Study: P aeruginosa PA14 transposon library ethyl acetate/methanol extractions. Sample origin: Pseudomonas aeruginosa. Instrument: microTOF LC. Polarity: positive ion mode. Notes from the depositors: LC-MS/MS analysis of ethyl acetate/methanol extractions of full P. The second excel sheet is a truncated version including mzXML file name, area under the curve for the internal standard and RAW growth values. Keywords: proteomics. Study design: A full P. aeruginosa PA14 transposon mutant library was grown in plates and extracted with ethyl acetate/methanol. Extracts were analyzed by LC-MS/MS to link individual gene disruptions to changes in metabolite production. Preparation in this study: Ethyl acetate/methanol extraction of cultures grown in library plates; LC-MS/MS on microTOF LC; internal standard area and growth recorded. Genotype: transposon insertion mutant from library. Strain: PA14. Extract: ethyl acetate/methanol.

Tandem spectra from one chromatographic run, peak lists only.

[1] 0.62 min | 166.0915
121.0850 (6), 120.0821 (82), 107.0499 (7), 105.0459 (26), 104.0592 (13), 103.0555 (100), 95.0469 (10), 91.0539 (21), 79.0561 (8), 77.0388 (19)

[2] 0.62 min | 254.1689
221.1071 (3), 197.1158 (4), 196.1167 (12), 195.1131 (100), 194.1268 (6), 167.1208 (22), 154.0748 (3), 125.0719 (5), 110.0714 (3), 98.0603 (8)

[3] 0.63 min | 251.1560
224.1504 (15), 223.1536 (14), 209.0867 (10), 195.1131 (100), 178.1361 (14), 167.1151 (25), 125.0717 (21), 120.0833 (11), 110.0735 (17), 70.0680 (9)

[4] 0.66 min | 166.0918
121.0861 (9), 120.0825 (82), 105.0465 (13), 104.0586 (23), 103.0546 (100), 95.0497 (13), 93.0703 (9), 92.0572 (9), 91.0529 (17), 77.0393 (12)

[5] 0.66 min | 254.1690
196.1138 (18), 195.1134 (100), 194.1302 (11), 167.1156 (34), 165.1091 (3), 154.0734 (8), 137.0681 (3), 125.0711 (19), 103.0585 (3), 98.0595 (12)

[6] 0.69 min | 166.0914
121.0845 (8), 120.0808 (61), 119.0684 (5), 105.0454 (17), 104.0568 (7), 103.0543 (100), 102.0398 (5), 95.0485 (6), 91.0530 (23), 77.0371 (7)

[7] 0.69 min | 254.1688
197.1160 (3), 196.1191 (21), 195.1135 (100), 194.1264 (11), 168.1204 (4), 167.1188 (23), 125.0723 (15), 122.0981 (6), 98.0592 (7), 85.0368 (3)

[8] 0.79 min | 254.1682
196.1149 (7), 195.1124 (100), 193.1006 (12), 167.1174 (25), 166.1344 (11), 139.1204 (8), 125.0677 (35), 124.1143 (8), 122.0989 (7), 91.0523 (10)

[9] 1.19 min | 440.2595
317.0923 (12), 245.1368 (21), 244.1312 (100), 231.0979 (14), 230.1078 (54), 225.1251 (11), 197.1250 (12), 184.1116 (20), 169.0639 (12), 147.0799 (41)

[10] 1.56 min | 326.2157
303.0857 (6), 239.0776 (7), 214.1215 (8), 213.1246 (100), 190.0396 (7), 183.1443 (11), 153.9846 (6), 87.1004 (6), 86.0981 (18), 70.0627 (6)

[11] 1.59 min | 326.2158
247.0367 (6), 224.1124 (7), 222.0940 (6), 215.1205 (5), 214.1214 (10), 213.1237 (100), 173.0820 (7), 162.0441 (12), 98.0608 (8)

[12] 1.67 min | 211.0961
197.0709 (16), 196.0642 (46), 183.0908 (23), 182.0807 (10), 169.0666 (15), 168.0708 (100), 156.0794 (10), 110.0737 (14), 107.0498 (10), 70.0710 (10)

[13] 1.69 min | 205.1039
170.0616 (27), 159.0928 (17), 146.0612 (92), 144.0828 (47), 143.0750 (84), 132.0788 (31), 130.0643 (49), 118.0658 (100), 117.0621 (41), 115.0546 (51)

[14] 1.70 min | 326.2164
284.1923 (4), 229.1530 (6), 214.1288 (5), 213.1248 (100), 195.1118 (4), 117.0806 (5), 116.0715 (11), 98.0607 (4), 86.0968 (5), 70.0665 (15)

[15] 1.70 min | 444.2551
244.1325 (12), 230.1145 (54), 215.1389 (100), 212.0980 (9), 202.1192 (7), 185.0969 (10), 184.1059 (31), 140.0715 (31), 86.0993 (16), 70.0672 (11)

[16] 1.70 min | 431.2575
332.1464 (16), 318.1597 (15), 244.1303 (31), 218.1148 (22), 217.1202 (100), 207.0640 (14), 188.0720 (29), 187.1421 (38), 157.1307 (19), 146.0561 (13)

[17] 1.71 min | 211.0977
196.0635 (68), 193.0829 (5), 183.0893 (26), 182.0846 (6), 169.0720 (5), 168.0696 (100), 140.0542 (7), 111.0733 (8), 86.0980 (7), 70.0626 (7)

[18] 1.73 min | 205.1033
170.0632 (17), 147.0647 (19), 146.0614 (100), 144.0766 (16), 143.0722 (59), 142.0663 (21), 130.0663 (17), 118.0666 (39), 117.0642 (16), 115.0561 (25)

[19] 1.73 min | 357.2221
245.1256 (12), 244.1306 (100), 240.1333 (7), 227.1059 (12), 213.0875 (7), 188.0678 (5), 147.0766 (34), 130.0502 (20), 86.0978 (12), 84.0464 (7)

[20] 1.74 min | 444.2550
230.1157 (100), 215.1422 (80), 213.0888 (34), 212.1025 (27), 202.1250 (9), 188.0732 (11), 185.1644 (13), 185.0927 (8), 184.1104 (25), 140.0718 (24)

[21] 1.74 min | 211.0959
197.0696 (10), 196.0633 (34), 184.1030 (9), 183.0889 (30), 182.0849 (13), 169.0718 (17), 168.0676 (100), 145.0463 (7), 138.1225 (6), 82.0657 (6)

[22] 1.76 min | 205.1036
188.0692 (24), 170.0590 (43), 146.0607 (100), 144.0807 (63), 143.0738 (61), 142.0701 (25), 132.0800 (34), 118.0656 (32), 117.0627 (17), 115.0547 (32)

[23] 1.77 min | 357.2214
244.1290 (100), 213.0783 (10), 195.0830 (9), 185.0904 (10), 183.1530 (15), 147.0752 (30), 130.0507 (37), 116.0722 (9), 98.0231 (8), 70.0681 (12)

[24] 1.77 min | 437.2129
370.3839 (12), 341.1989 (13), 306.2120 (10), 235.1078 (18), 207.1076 (41), 204.1096 (17), 203.1031 (100), 137.0792 (11), 136.0766 (73), 121.0800 (10)

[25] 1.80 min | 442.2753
244.1260 (12), 231.1174 (10), 230.1145 (100), 213.0890 (21), 212.1071 (5), 185.1663 (5), 147.0731 (5), 133.0620 (3), 86.0965 (6), 70.0682 (7)

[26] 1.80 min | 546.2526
333.1446 (14), 332.1453 (100), 296.1175 (8), 235.0937 (50), 230.1172 (17), 203.1052 (7), 187.1081 (31), 185.0930 (50), 157.0955 (30), 119.0848 (8)

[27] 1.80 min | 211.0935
197.0652 (9), 196.0644 (48), 184.0855 (4), 183.0935 (55), 182.0835 (10), 181.0766 (8), 169.0722 (15), 168.0678 (100), 154.0684 (5), 70.0681 (9)

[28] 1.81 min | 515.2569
303.1389 (10), 302.1374 (100), 215.1413 (8), 203.1031 (6), 197.1252 (6), 186.1252 (31), 156.0879 (7), 155.0819 (22), 148.0556 (6), 127.0861 (6)

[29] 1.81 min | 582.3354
465.2418 (24), 368.1923 (24), 351.1740 (20), 343.2435 (18), 240.1241 (21), 229.1503 (11), 215.1397 (100), 212.1099 (16), 130.1146 (9), 129.1021 (56)

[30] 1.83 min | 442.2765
244.1314 (9), 231.1193 (8), 230.1160 (100), 213.0882 (25), 185.1664 (12), 173.1314 (2), 147.0762 (3), 133.0609 (3), 86.0967 (11), 70.0655 (6)

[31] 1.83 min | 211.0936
197.0701 (7), 196.0638 (52), 193.0748 (5), 184.0984 (6), 183.0924 (37), 182.0821 (5), 181.0762 (5), 169.0734 (11), 168.0696 (100), 110.0717 (4)

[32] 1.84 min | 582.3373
465.2466 (21), 368.1908 (21), 351.1630 (26), 343.2342 (23), 240.1280 (32), 215.1404 (100), 195.0861 (18), 180.0784 (11), 129.1025 (52), 84.0805 (16)

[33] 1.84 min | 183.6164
168.0711 (8), 162.1012 (7), 156.0720 (10), 121.0380 (7), 110.0714 (100), 108.0615 (6), 94.0495 (6), 93.0409 (13), 83.0612 (21), 82.0543 (14)

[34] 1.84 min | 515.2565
304.1536 (12), 303.1359 (30), 302.1350 (100), 230.1161 (22), 214.1217 (25), 205.0820 (32), 186.1251 (60), 155.0801 (37), 153.1002 (14), 141.1049 (13)

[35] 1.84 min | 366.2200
330.1941 (18), 253.1323 (18), 251.1582 (27), 244.1632 (18), 235.1173 (21), 234.1243 (47), 223.1570 (27), 190.1343 (23), 166.0626 (31), 110.0721 (100)

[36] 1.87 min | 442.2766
244.1317 (34), 231.1169 (10), 230.1163 (100), 213.0899 (24), 185.1650 (9), 173.1286 (4), 147.0760 (7), 133.0628 (4), 86.0969 (10), 70.0646 (8)

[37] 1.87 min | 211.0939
197.0677 (9), 196.0641 (59), 193.0746 (3), 184.0962 (5), 183.0919 (51), 182.0844 (7), 181.0751 (9), 169.0737 (18), 168.0697 (100), 110.0718 (3)

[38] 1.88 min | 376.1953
312.1935 (100), 294.1863 (34), 263.1071 (20), 239.1438 (55), 230.1543 (17), 229.1543 (56), 211.1478 (21), 181.0937 (45), 153.1009 (45), 125.0701 (19)

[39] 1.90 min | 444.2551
244.1299 (100), 231.1133 (9), 230.1153 (71), 227.1022 (16), 213.0899 (16), 185.1634 (9), 173.1297 (12), 147.0777 (25), 86.0974 (14), 70.0665 (10)

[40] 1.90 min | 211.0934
197.0676 (17), 196.0647 (85), 183.0943 (65), 182.0851 (12), 171.0424 (7), 169.0749 (29), 168.0688 (100), 154.0719 (8), 138.1302 (8), 110.0736 (12)

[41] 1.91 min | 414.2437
245.1289 (18), 244.1297 (100), 227.1025 (20), 213.1269 (35), 171.1393 (10), 147.0760 (43), 143.1223 (10), 130.0504 (16), 116.0705 (11), 86.0959 (9)

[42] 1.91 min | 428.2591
245.1281 (8), 244.1293 (100), 227.1065 (8), 217.1157 (11), 203.1004 (6), 157.1351 (10), 147.0759 (31), 130.0560 (14), 86.0982 (11), 70.0671 (22)

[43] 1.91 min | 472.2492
454.2292 (46), 338.1342 (21), 244.1270 (21), 229.1170 (42), 227.1044 (29), 209.0932 (43), 208.1092 (76), 183.1122 (33), 181.0980 (100), 180.1110 (40)

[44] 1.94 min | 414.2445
246.1345 (5), 245.1316 (7), 244.1304 (100), 227.1032 (17), 213.1233 (39), 147.0769 (37), 143.1206 (15), 130.0510 (12), 86.0978 (7), 70.0656 (8)

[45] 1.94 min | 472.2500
454.2279 (51), 355.1639 (49), 338.1277 (26), 244.1284 (21), 229.1219 (54), 209.0962 (57), 208.1102 (100), 183.1154 (20), 181.0964 (64), 180.1149 (53)

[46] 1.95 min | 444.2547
245.1325 (21), 244.1335 (100), 231.1007 (55), 230.1149 (47), 227.1035 (21), 214.0877 (24), 173.1230 (18), 169.1398 (28), 147.0754 (35), 133.0682 (17)

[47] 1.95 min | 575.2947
428.2162 (100), 331.1628 (56), 314.1291 (21), 245.1286 (60), 244.1268 (23), 234.1063 (33), 226.1199 (44), 218.1339 (20), 217.1319 (90), 70.0627 (22)

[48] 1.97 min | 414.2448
245.1363 (13), 244.1316 (100), 227.1049 (11), 214.1295 (20), 213.1261 (92), 171.1481 (10), 147.0761 (32), 143.1181 (10), 130.0527 (12), 70.0651 (15)

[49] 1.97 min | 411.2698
304.1855 (2), 272.1281 (3), 244.1318 (17), 214.1248 (10), 213.1261 (100), 171.1488 (13), 147.0760 (4), 136.0777 (2), 116.0752 (6), 70.0633 (3)

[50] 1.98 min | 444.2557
245.1247 (11), 244.1310 (100), 231.0950 (24), 230.1136 (22), 227.1056 (14), 185.1638 (10), 173.1312 (25), 147.0786 (29), 86.0982 (15), 70.0657 (9)

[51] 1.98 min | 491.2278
341.1820 (19), 263.0697 (15), 245.1323 (11), 244.1298 (30), 230.1554 (14), 229.1561 (100), 217.1315 (12), 182.0468 (51), 171.0773 (32), 101.0242 (12)

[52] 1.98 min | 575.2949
429.2106 (15), 428.2168 (70), 331.1602 (50), 314.1379 (20), 245.1293 (62), 244.1298 (15), 234.1027 (23), 226.1189 (28), 217.1353 (100), 198.1291 (17)

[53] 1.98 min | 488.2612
341.1857 (38), 246.0468 (15), 245.1325 (16), 244.1315 (59), 229.1564 (100), 217.1354 (66), 182.0445 (32), 171.0766 (14), 154.0507 (17), 120.0857 (16)

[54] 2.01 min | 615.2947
369.1779 (23), 351.1642 (10), 248.1153 (10), 247.1126 (100), 241.1297 (6), 240.1344 (16), 222.1263 (8), 209.0933 (12), 150.0619 (6), 129.1044 (13)

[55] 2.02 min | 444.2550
245.1168 (39), 244.1288 (100), 231.1018 (30), 230.1134 (22), 229.1184 (17), 215.1491 (16), 212.0945 (22), 173.1310 (40), 147.0791 (40), 130.0513 (30)

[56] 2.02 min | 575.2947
429.2160 (13), 428.2166 (100), 331.1601 (69), 245.1308 (46), 244.1350 (25), 227.1141 (15), 226.1210 (40), 217.1362 (70), 216.0984 (21), 120.0815 (14)

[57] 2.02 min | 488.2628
341.1810 (100), 310.1399 (12), 245.1255 (27), 244.1339 (69), 229.1559 (64), 217.1369 (45), 183.1547 (18), 182.0492 (24), 147.0800 (16), 120.0887 (27)

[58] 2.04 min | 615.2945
369.1762 (23), 351.1630 (16), 268.1267 (8), 248.1189 (13), 247.1128 (100), 229.1544 (12), 222.1210 (10), 209.0955 (16), 150.0579 (10), 129.1033 (9)

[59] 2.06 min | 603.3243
504.2444 (12), 407.1920 (13), 360.1906 (9), 261.1235 (14), 244.1302 (100), 233.1291 (15), 227.1023 (10), 197.1368 (13), 169.1301 (13), 147.0780 (25)

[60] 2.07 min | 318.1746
301.1770 (34), 300.1727 (100), 255.1111 (22), 254.1328 (15), 244.1705 (36), 227.1212 (74), 199.1233 (16), 153.1067 (37), 125.0737 (13), 120.0842 (26)
